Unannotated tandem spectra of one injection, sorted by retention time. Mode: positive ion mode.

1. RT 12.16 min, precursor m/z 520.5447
dominant:
520.5515
major:
226.9495 293.1286 455.3175 517.4162 518.3296 518.5232 518.5592
minor:
158.9686 184.8891 265.1839 269.3123 318.1595 320.3214 397.2086 457.1751 506.4935 518.8403

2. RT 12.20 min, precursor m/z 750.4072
dominant:
709.3813
major:
158.9608 226.9488 686.4352 710.3875 711.3812 746.8440 747.8483
minor:
243.9463 303.1999 362.9279 392.2224 495.5680 663.4406 685.4343 686.4730 686.8164 712.3755

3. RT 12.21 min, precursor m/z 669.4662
dominant:
226.9507 629.3714
major:
362.9235 430.9089 669.4604
minor:
264.9244 294.9369 305.2582 431.9094 437.1571 498.9048 499.8212 537.9041 606.3843 630.3768 631.3949 667.4139 667.5344

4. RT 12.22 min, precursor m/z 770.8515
dominant:
226.9512
major:
362.9290 430.9131 498.8993 566.8845
minor:
90.9750 158.9630 228.9500 255.8682 265.9637 294.9362 431.9292 466.5289 487.4050 612.0612 634.8675 702.8676 767.6688

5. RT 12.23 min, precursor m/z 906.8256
dominant:
226.9505
major:
362.9275 430.9153 634.8776 702.8592
minor:
158.9628 159.1192 284.2620 294.9413 314.1741 353.9002 403.2588 498.9061 537.2133 566.8823 770.8448 809.8481 903.5715

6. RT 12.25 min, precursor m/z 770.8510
dominant:
226.9514
major:
430.9125 498.8945 566.8852
minor:
108.0935 158.9661 227.9551 266.9685 268.9655 294.9385 345.2051 361.9345 362.9267 431.9207 634.8765 702.3973 702.8574 770.8486

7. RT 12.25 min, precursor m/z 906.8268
dominant:
226.9506
major:
158.9633 362.9284 770.8447
minor:
227.9530 248.1944 294.9377 348.9905 359.2301 430.9050 431.9127 498.8973 566.8824 634.8688 702.8603 705.8827 838.8394 904.5710

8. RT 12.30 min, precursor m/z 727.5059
dominant:
685.4338
major:
686.4373
minor:
687.4447 727.5111

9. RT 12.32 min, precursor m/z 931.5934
dominant:
931.5919
major:
226.9531 565.2413 593.2744 653.2971
minor:
158.9633 362.9223 430.9175 503.2404 521.2518 522.2635 566.2456 566.2700 567.2878 594.2819 595.2929 654.3010 655.3033

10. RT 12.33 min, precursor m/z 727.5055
dominant:
685.4357
major:
686.4363
minor:
687.4352 727.5032
trace:
688.4476

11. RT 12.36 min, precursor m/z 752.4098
dominant:
709.3788
major:
226.9518 710.3813 711.3782 712.3713
minor:
146.1175 158.9633 207.1059 281.0097 429.3187 433.7504 498.9034 685.4293 686.2665 686.4301 694.3415 748.8519 752.4202

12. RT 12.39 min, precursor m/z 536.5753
dominant:
536.5723
minor:
197.9769 203.9200 255.2930 266.2802 279.1556 284.3005 315.1528 336.1189 336.9184 362.9280 401.9381 453.7855 473.7947 492.5438 533.3237 533.8486 534.5621

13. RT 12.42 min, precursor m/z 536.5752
dominant:
536.5775
minor:
59.0244 159.0795 226.9533 240.2678 265.9639 266.9611 284.2932 285.2994 296.2920 336.9367 362.9296 363.7968 458.9510 504.8170 512.3477 526.4664 533.5373

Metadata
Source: Cyanobacteria
Acquired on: maXis
Preparation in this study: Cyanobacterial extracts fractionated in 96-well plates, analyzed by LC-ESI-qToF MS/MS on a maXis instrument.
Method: LC-ESI-qToF MS/MS, maXis
Title: Cyanobacteria
